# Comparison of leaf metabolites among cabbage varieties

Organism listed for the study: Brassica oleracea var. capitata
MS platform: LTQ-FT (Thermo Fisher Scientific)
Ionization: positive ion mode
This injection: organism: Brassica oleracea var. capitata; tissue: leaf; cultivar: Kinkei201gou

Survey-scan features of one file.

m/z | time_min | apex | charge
143.118 | 17.64 | 8.0e3 | -
235.176 | 17.67 | 4.0e4 | -
364.161 | 17.67 | 2.5e4 | -
551.853 | 17.67 | 1.8e4 | -
224.185 | 17.67 | 1.4e4 | -
541.279 | 17.67 | 1.2e4 | -
434.202 | 17.72 | 6.0e4 | -
876.259 | 17.72 | 2.9e4 | -
290.150 | 17.72 | 2.9e4 | -
294.264 | 17.72 | 1.3e4 | -
1140.656 | 17.72 | 1.1e4 | -
142.097 | 17.72 | 1.0e4 | -
391.284 | 17.76 | 1.2e4 | -
359.751 | 17.76 | 1.0e4 | -
199.029 | 17.76 | 8.8e3 | -
539.617 | 17.83 | 1.1e4 | -
1139.651 | 17.86 | 1.7e4 | -
626.279 | 17.89 | 7.9e3 | -
531.170 | 17.95 | 2.9e4 | -
551.351 | 17.95 | 2.1e4 | -
382.029 | 17.95 | 1.6e4 | -
249.206 | 17.95 | 1.5e4 | -
541.280 | 17.98 | 1.4e4 | -
294.264 | 18.02 | 1.4e4 | -
812.419 | 18.02 | 1.2e4 | -
269.813 | 18.02 | 1.1e4 | -
539.625 | 18.05 | 1.3e4 | -
469.353 | 18.09 | 4.2e4 | -
266.233 | 18.09 | 2.7e4 | -
1146.753 | 18.09 | 2.5e4 | 1
380.037 | 18.09 | 1.1e4 | -
224.185 | 18.17 | 1.6e4 | -
607.264 | 18.17 | 1.3e4 | -
469.348 | 18.17 | 7.9e3 | -
1123.677 | 18.20 | 4.9e4 | 1
386.041 | 18.20 | 3.5e4 | -
386.055 | 18.20 | 1.8e4 | -
811.902 | 18.20 | 7.7e3 | -
386.047 | 18.23 | 4.0e4 | -
406.164 | 18.23 | 3.5e4 | -
1495.787 | 18.23 | 1.3e4 | -
610.274 | 18.26 | 1.6e4 | -
465.703 | 18.29 | 2.3e4 | -
339.104 | 18.32 | 4.7e4 | -
339.100 | 18.32 | 3.5e4 | -
356.134 | 18.32 | 3.3e4 | -
495.114 | 18.32 | 9.1e3 | -
378.039 | 18.35 | 4.2e4 | -
355.099 | 18.35 | 3.8e4 | -
379.038 | 18.43 | 6.0e4 | -
223.528 | 18.43 | 7.8e3 | -
381.035 | 18.45 | 2.2e4 | -
309.997 | 18.45 | 1.1e4 | -
876.259 | 18.48 | 5.1e4 | 1
224.185 | 18.48 | 2.2e4 | -
355.108 | 18.48 | 1.2e4 | -
223.529 | 18.48 | 1.2e4 | -
810.453 | 18.48 | 8.7e3 | -
406.164 | 18.51 | 4.5e4 | -
527.126 | 18.51 | 1.8e4 | -
818.913 | 18.51 | 1.8e4 | -
613.211 | 18.51 | 8.4e3 | -
387.128 | 18.54 | 4.3e4 | -
1102.621 | 18.54 | 8.9e3 | -
142.097 | 18.56 | 1.1e4 | -
391.284 | 18.56 | 9.6e3 | -
381.035 | 18.61 | 2.6e4 | -
472.202 | 18.61 | 2.4e4 | -
369.118 | 18.61 | 1.6e4 | -
224.186 | 18.61 | 1.6e4 | -
399.131 | 18.64 | 3.1e4 | 1
877.174 | 18.64 | 2.7e4 | -
496.119 | 18.64 | 2.5e4 | -
382.029 | 18.64 | 2.0e4 | -
497.117 | 18.64 | 1.0e4 | -
1118.764 | 18.64 | 9.3e3 | -
991.203 | 18.67 | 5.3e4 | 1
376.042 | 18.67 | 3.7e4 | -
877.145 | 18.67 | 3.3e4 | -
249.206 | 18.67 | 2.2e4 | -
400.121 | 18.67 | 2.2e4 | -
574.024 | 18.67 | 1.9e4 | -
479.064 | 18.67 | 1.8e4 | -
1101.736 | 18.67 | 9.8e3 | -
1104.704 | 18.67 | 8.8e3 | -
479.086 | 18.67 | 8.3e3 | -
1049.451 | 18.70 | 1.6e4 | 2
610.296 | 18.70 | 1.1e4 | -
224.185 | 18.77 | 1.5e4 | -
324.207 | 18.77 | 1.2e4 | -
811.901 | 18.77 | 1.1e4 | -
1147.755 | 18.85 | 1.4e4 | -
294.263 | 18.85 | 1.1e4 | -
249.206 | 18.90 | 1.8e4 | -
198.185 | 18.90 | 1.4e4 | -
386.144 | 18.90 | 1.1e4 | -
369.114 | 18.94 | 3.5e4 | -
387.125 | 18.94 | 3.4e4 | 1
369.109 | 18.94 | 2.7e4 | -
387.119 | 18.94 | 2.2e4 | -
457.114 | 18.94 | 1.5e4 | -
357.118 | 18.94 | 1.4e4 | -
495.114 | 18.94 | 1.0e4 | -
834.406 | 18.97 | 8.6e3 | -
551.351 | 19.08 | 2.4e4 | -
1123.600 | 19.08 | 7.6e3 | -
404.227 | 19.11 | 2.5e4 | -
332.164 | 19.11 | 1.8e4 | -
224.185 | 19.14 | 1.6e4 | -
493.116 | 19.14 | 1.1e4 | -
223.526 | 19.14 | 9.2e3 | -
332.172 | 19.17 | 4.5e4 | -
663.184 | 19.17 | 2.6e4 | -
904.255 | 19.17 | 1.5e4 | -
142.097 | 19.17 | 1.1e4 | -
294.263 | 19.17 | 1.1e4 | -
432.280 | 19.21 | 4.1e4 | -
570.218 | 19.21 | 1.3e4 | -
995.401 | 19.32 | 3.2e4 | 1
790.236 | 19.32 | 2.2e4 | -
409.110 | 19.32 | 1.2e4 | -
773.250 | 19.35 | 4.6e4 | -
404.151 | 19.35 | 4.5e4 | 1
266.102 | 19.35 | 2.6e4 | -
1003.475 | 19.35 | 2.5e4 | 2
404.160 | 19.35 | 2.4e4 | -
790.260 | 19.35 | 2.1e4 | -
1125.684 | 19.35 | 2.0e4 | -
493.117 | 19.35 | 1.2e4 | -
225.072 | 19.35 | 1.2e4 | -
381.035 | 19.38 | 2.5e4 | -
249.206 | 19.41 | 1.8e4 | -
387.191 | 19.44 | 6.0e4 | -
515.223 | 19.44 | 2.4e4 | -
308.000 | 19.44 | 1.4e4 | -
309.997 | 19.44 | 1.3e4 | -
995.476 | 19.44 | 1.2e4 | -
198.185 | 19.44 | 1.1e4 | -
611.260 | 19.44 | 8.5e3 | -
469.353 | 19.49 | 5.0e4 | -
811.400 | 19.49 | 2.2e4 | -
377.048 | 19.53 | 8.1e3 | -
223.527 | 19.56 | 7.8e3 | -
369.108 | 19.59 | 5.8e4 | -
369.102 | 19.59 | 4.5e4 | -
541.281 | 19.59 | 1.6e4 | -
249.206 | 19.59 | 1.5e4 | -
198.185 | 19.59 | 1.3e4 | -
381.035 | 19.62 | 2.6e4 | -
308.000 | 19.62 | 1.3e4 | -
540.605 | 19.62 | 1.1e4 | -
324.207 | 19.62 | 1.1e4 | -
551.351 | 19.65 | 2.1e4 | -
322.091 | 19.65 | 1.6e4 | -
607.264 | 19.71 | 1.3e4 | -
142.097 | 19.71 | 8.9e3 | -
359.749 | 19.74 | 1.6e4 | -
539.614 | 19.74 | 1.3e4 | -
1121.730 | 19.74 | 1.1e4 | -
322.092 | 19.77 | 5.6e4 | -
224.186 | 19.77 | 1.4e4 | -
339.118 | 19.81 | 2.7e4 | -
294.263 | 19.81 | 1.2e4 | -
198.185 | 19.81 | 9.5e3 | -
930.365 | 19.84 | 2.1e4 | 1
309.997 | 19.87 | 1.0e4 | -
556.105 | 19.92 | 4.4e4 | -
541.281 | 19.92 | 1.9e4 | -
294.264 | 19.92 | 1.3e4 | -
876.259 | 19.96 | 4.4e4 | -
539.631 | 19.96 | 1.2e4 | -
199.029 | 19.96 | 1.1e4 | -
834.908 | 19.99 | 9.9e3 | -
377.047 | 19.99 | 8.0e3 | -
811.900 | 20.03 | 1.3e4 | -
380.040 | 20.03 | 7.9e3 | -
249.206 | 20.07 | 1.6e4 | -
224.185 | 20.07 | 1.5e4 | -
359.753 | 20.07 | 1.2e4 | -
609.233 | 20.07 | 9.5e3 | -
269.812 | 20.07 | 9.1e3 | -
469.353 | 20.10 | 5.1e4 | -
382.029 | 20.15 | 1.9e4 | -
198.185 | 20.15 | 1.1e4 | -
308.000 | 20.22 | 1.4e4 | -
1104.704 | 20.22 | 1.0e4 | -
199.029 | 20.22 | 8.6e3 | -
239.212 | 20.22 | 8.5e3 | -
382.029 | 20.25 | 1.9e4 | -
142.097 | 20.25 | 9.9e3 | -
391.284 | 20.25 | 9.8e3 | -
540.612 | 20.29 | 5.2e4 | -
249.206 | 20.29 | 1.8e4 | -
812.420 | 20.29 | 1.1e4 | -
1102.622 | 20.29 | 8.9e3 | -
369.116 | 20.38 | 2.7e4 | -
772.250 | 20.41 | 2.0e4 | -
369.118 | 20.44 | 4.4e4 | -
531.170 | 20.44 | 3.2e4 | -
772.227 | 20.44 | 2.0e4 | -
